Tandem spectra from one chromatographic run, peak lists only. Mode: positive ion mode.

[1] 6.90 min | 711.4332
[711.4289,100] | [614.6895,18] | [387.8453,16] | [427.0941,16] | [615.7172,15] | [520.5759,14] | [632.6946,14] | [533.7778,13] | [592.7619,13] | [597.7544,13] | [623.0150,13] | [392.1003,12] | [459.2973,12] | [542.4284,12] | [579.7044,12] | [638.7058,12] | [649.3831,12] | [662.5751,12]

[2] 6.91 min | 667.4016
[667.4055,100] | [622.0233,27] | [436.8320,7] | [476.9134,7] | [613.9943,7] | [642.8367,7] | [361.1656,6] | [444.7820,6] | [511.7703,6] | [441.6684,6] | [533.6158,6] | [591.1489,6] | [568.1743,5] | [537.4809,5] | [610.7446,5] | [228.1003,5] | [419.1870,5] | [569.7100,5]

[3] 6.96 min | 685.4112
[685.4086,100] | [683.4074,29] | [682.4159,27] | [681.4158,26] | [429.1705,24] | [497.3017,18] | [386.2274,14] | [550.6847,12] | [632.7267,12] | [430.1559,12] | [498.3184,12] | [511.7558,11] | [465.7408,11] | [594.0352,10] | [596.2747,10] | [354.8574,10] | [486.9570,10] | [448.8109,9]

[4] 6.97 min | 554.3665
[554.3655,100] | [292.8863,17] | [467.2691,13] | [503.2971,13] | [442.7140,13] | [293.1810,11] | [430.7643,11] | [489.0975,11] | [494.4269,11] | [538.3088,11] | [551.3567,11] | [211.1270,10] | [443.7877,10] | [452.7405,10] | [400.8712,10] | [392.8327,10] | [434.1713,10] | [481.1785,10]

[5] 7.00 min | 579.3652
[579.3633,100] | [576.4133,9] | [443.2775,6] | [575.4026,5] | [184.0713,5] | [364.8214,5] | [514.4272,5] | [480.9408,5] | [512.2607,5] | [528.0786,5] | [540.6334,5] | [541.8050,5] | [577.3923,5] | [311.2877,5] | [368.8505,5] | [491.2004,5] | [277.2383,4] | [474.1428,4]

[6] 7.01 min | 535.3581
[535.3547,100] | [361.6868,11] | [410.8238,11] | [422.2204,11] | [448.7839,9] | [336.3245,9] | [378.8464,9] | [365.1502,8] | [444.2981,8] | [349.0691,8] | [383.3514,8] | [464.7828,8] | [359.8584,7] | [410.2297,7] | [421.2083,7] | [444.7686,7] | [275.8496,7] | [285.9457,7]

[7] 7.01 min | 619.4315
[540.0052,100] | [619.4270,78] | [475.9799,38] | [393.9676,38] | [477.9979,38] | [289.9373,23] | [245.9348,21] | [540.9995,21] | [353.9493,20] | [455.9850,19] | [480.7870,18] | [349.9602,18] | [428.2278,17] | [182.9659,17] | [331.9492,17] | [530.1168,16] | [269.9316,15] | [235.0655,15]

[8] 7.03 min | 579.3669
[579.3745,100] | [576.4086,7] | [477.7169,4] | [395.2370,4] | [419.2130,4] | [309.3450,4] | [538.0870,4] | [452.8308,4] | [476.7838,4] | [577.4022,4] | [420.7939,3] | [437.9785,3] | [533.3360,3] | [348.1883,3] | [450.4735,3] | [575.4293,3] | [235.0264,3] | [325.3560,3]

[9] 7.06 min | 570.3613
[570.3671,100] | [538.0130,7] | [567.3578,6] | [431.8234,6] | [384.3255,6] | [537.7469,6] | [436.8186,6] | [421.3301,5] | [567.8552,5] | [360.3423,5] | [556.7297,5] | [546.3103,5] | [211.0251,5] | [445.6832,5] | [271.1792,4] | [379.8024,4] | [463.1991,4] | [231.1626,4]

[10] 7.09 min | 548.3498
[548.3505,100] | [546.3291,8] | [498.5888,7] | [467.4344,6] | [498.8023,6] | [392.8200,6] | [328.0175,6] | [511.0494,6] | [324.3563,6] | [440.0488,6] | [429.2969,6] | [437.2851,5] | [480.2979,5] | [545.8608,5] | [302.8539,5] | [413.2740,5] | [414.8390,5] | [347.2491,5]

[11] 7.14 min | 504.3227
[504.3255,100] | [501.3054,8] | [275.0455,6] | [425.7908,4] | [273.8416,4] | [313.8121,4] | [420.8150,4] | [490.3247,4] | [447.1243,4] | [456.8141,4] | [245.0606,3] | [307.8443,3] | [398.8443,3] | [400.7563,3] | [493.2511,3] | [284.8517,3] | [303.8589,3] | [313.2816,3]

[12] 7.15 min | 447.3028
[444.3308,100] | [443.3303,60] | [245.9196,43] | [381.8799,39] | [322.1695,35] | [312.8417,34] | [303.3200,32] | [354.0172,32] | [377.2103,31] | [332.8613,30] | [363.1552,30] | [339.8149,29] | [445.4544,28] | [167.0313,27] | [271.0847,27] | [384.8755,27] | [202.9364,26] | [282.8603,26]

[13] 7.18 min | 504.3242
[504.3226,100] | [374.8863,19] | [287.1435,17] | [502.3239,16] | [293.8638,16] | [302.8872,14] | [458.4642,13] | [306.3362,13] | [301.8563,13] | [303.0980,13] | [360.3665,13] | [219.0360,12] | [431.0919,12] | [501.3346,12] | [275.8495,11] | [306.8608,11] | [253.0483,11] | [348.8189,10]

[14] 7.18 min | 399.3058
[399.3081,100] | [295.1928,15] | [393.1739,15] | [263.1148,14] | [366.8820,13] | [210.9696,12] | [333.3267,12] | [321.9041,12] | [394.2110,12] | [278.8540,11] | [296.1135,11] | [343.8718,11] | [286.1721,10] | [246.8802,10] | [311.3102,10] | [375.8496,10] | [330.8871,9] | [305.9904,8]

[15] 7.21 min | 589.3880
[589.3870,100] | [441.2531,7] | [581.4707,7] | [427.7925,5] | [493.4351,5] | [389.1017,5] | [398.8062,5] | [199.0322,5] | [329.8790,5] | [338.1624,5] | [295.1927,4] | [412.8419,4] | [241.0554,4] | [312.2895,4] | [436.0196,4] | [587.3339,4] | [435.2611,4] | [570.4404,4]

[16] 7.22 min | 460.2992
[460.2996,100] | [336.8859,8] | [398.8443,8] | [223.9409,7] | [291.1433,7] | [380.2373,7] | [255.8752,7] | [296.1793,7] | [435.7667,7] | [332.9311,7] | [457.3271,7] | [353.3039,6] | [354.8333,6] | [373.8502,6] | [426.8437,6] | [282.9138,6] | [307.1736,6] | [181.0909,6]

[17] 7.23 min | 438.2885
[438.2886,100] | [342.8358,23] | [435.7726,19] | [253.9110,18] | [323.7940,18] | [397.3562,18] | [334.8064,17] | [339.3592,17] | [293.8908,16] | [314.8972,16] | [215.8868,16] | [314.1736,16] | [395.1735,15] | [257.1106,14] | [360.8507,14] | [436.2662,14] | [436.7520,14] | [324.8961,13]

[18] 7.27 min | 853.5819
[853.5823,100] | [748.3967,10] | [306.2693,9] | [550.2509,9] | [526.3952,8] | [497.3085,8] | [639.2213,8] | [757.1417,8] | [487.0975,7] | [527.4196,7] | [832.4028,7] | [350.8698,7] | [764.4210,7] | [810.4424,7] | [850.5029,7] | [372.8771,7] | [251.9138,6] | [428.0035,6]

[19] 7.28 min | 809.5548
[809.5568,100] | [627.5259,3] | [656.6929,2] | [356.2036,2] | [456.0923,2] | [683.6947,2] | [561.2361,2] | [807.5441,2] | [748.7629,2] | [531.2328,2] | [565.4120,2] | [768.5032,2] | [421.3301,1] | [503.0683,1] | [711.1849,1] | [452.8172,1] | [805.4233,1] | [480.2560,1]

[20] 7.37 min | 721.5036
[721.4996,100] | [613.7098,7] | [637.0473,6] | [535.3104,6] | [580.1033,5] | [654.7057,5] | [658.6917,5] | [345.0431,5] | [538.7969,5] | [602.7207,5] | [526.7463,5] | [422.7968,5] | [553.0207,5] | [627.1587,5] | [401.1647,4] | [526.2782,4] | [578.4770,4] | [643.9846,4]

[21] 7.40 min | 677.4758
[677.4780,100] | [520.3575,1] | [491.7797,1] | [662.7061,1] | [304.1866,1] | [549.3539,1] | [65.9616,1] | [647.7107,1] | [648.3112,1] | [275.0666,1] | [481.7519,1] | [268.0494,1] | [183.0952,1] | [305.1992,1] | [376.2328,1] | [506.5343,1] | [541.0483,1] | [264.9689,1]

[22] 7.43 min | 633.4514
[633.4523,100] | [420.1010,1] | [415.3065,1] | [394.4008,1] | [588.3467,1] | [469.2303,1] | [469.7526,1] | [497.2516,1] | [535.7382,1] | [518.7592,1] | [630.6277,1] | [432.3534,1]

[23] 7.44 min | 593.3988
[593.3987,100] | [590.4293,48] | [589.4262,21] | [591.4326,14] | [465.2356,4]

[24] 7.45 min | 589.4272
[589.4261,100]

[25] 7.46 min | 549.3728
[549.3730,100] | [546.3994,14] | [547.4040,5] | [545.3981,4] | [421.2150,2] | [546.8432,1] | [422.2286,1] | [391.8477,1] | [381.1826,1] | [506.8213,1] | [529.2804,1]

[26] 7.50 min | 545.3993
[545.3983,100] | [381.1826,1] | [412.8098,1] | [272.9561,1] | [318.3568,1] | [405.0940,1]

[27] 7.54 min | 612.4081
[612.4083,100] | [343.8718,7] | [164.9779,6] | [374.3434,5] | [252.1465,5] | [259.0871,5] | [412.2592,5] | [514.7885,5] | [571.4609,5] | [414.2938,5] | [472.7556,5] | [454.9493,4] | [605.6140,4] | [135.1370,4] | [370.8487,4] | [404.2349,4] | [309.3112,4] | [345.8606,4]

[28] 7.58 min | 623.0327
[540.0035,100] | [558.0133,31] | [477.9842,28] | [331.9616,24] | [289.9454,24] | [393.9690,23] | [475.9940,21] | [269.9366,18] | [455.9946,17] | [274.9324,16] | [424.3318,15] | [352.9424,15] | [541.0068,14] | [621.3799,13] | [220.0750,13] | [417.9809,13] | [437.0051,13] | [453.1834,13]

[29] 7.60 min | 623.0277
[623.0288,100] | [540.0074,67] | [558.0157,32] | [477.9879,22] | [413.9719,22] | [475.9947,18] | [393.9714,16] | [455.9880,16] | [312.1655,13] | [248.9680,13] | [247.9997,12] | [411.9782,12] | [274.9353,11] | [289.9576,11] | [620.3922,10] | [227.9229,10] | [269.9369,10] | [267.9366,9]

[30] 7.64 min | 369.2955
[369.2967,100] | [280.9764,16] | [321.3667,8] | [318.3568,7] | [316.9139,6] | [283.3536,6] | [190.9673,5] | [298.9063,5] | [324.3218,5] | [367.2728,4] | [166.9983,4] | [323.2206,4] | [234.8602,4] | [284.8687,4] | [335.2264,3] | [272.8824,3] | [324.1726,3] | [353.1781,3]

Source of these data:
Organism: Cyanobacteria
MS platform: microTOF LC
Study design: Extracts of freshwater cyanobacteria strains from a culture collection were profiled by LC-MS. Crude extracts and selected fractions (75% and 100% MeOH) after C8 chromatography were analysed. No explicit comparison is designed.
Preparation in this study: Crude extracts and 75% and 100% MeOH fractions after C8 chromatography; analysed by LC-MS on a microTOF LC instrument.
Setting: freshwater
Method: microTOF LC
Material: culture extract
Study: Freshwater Cyanobacteria Crudes and Fractions University of Hawaii at Manoa
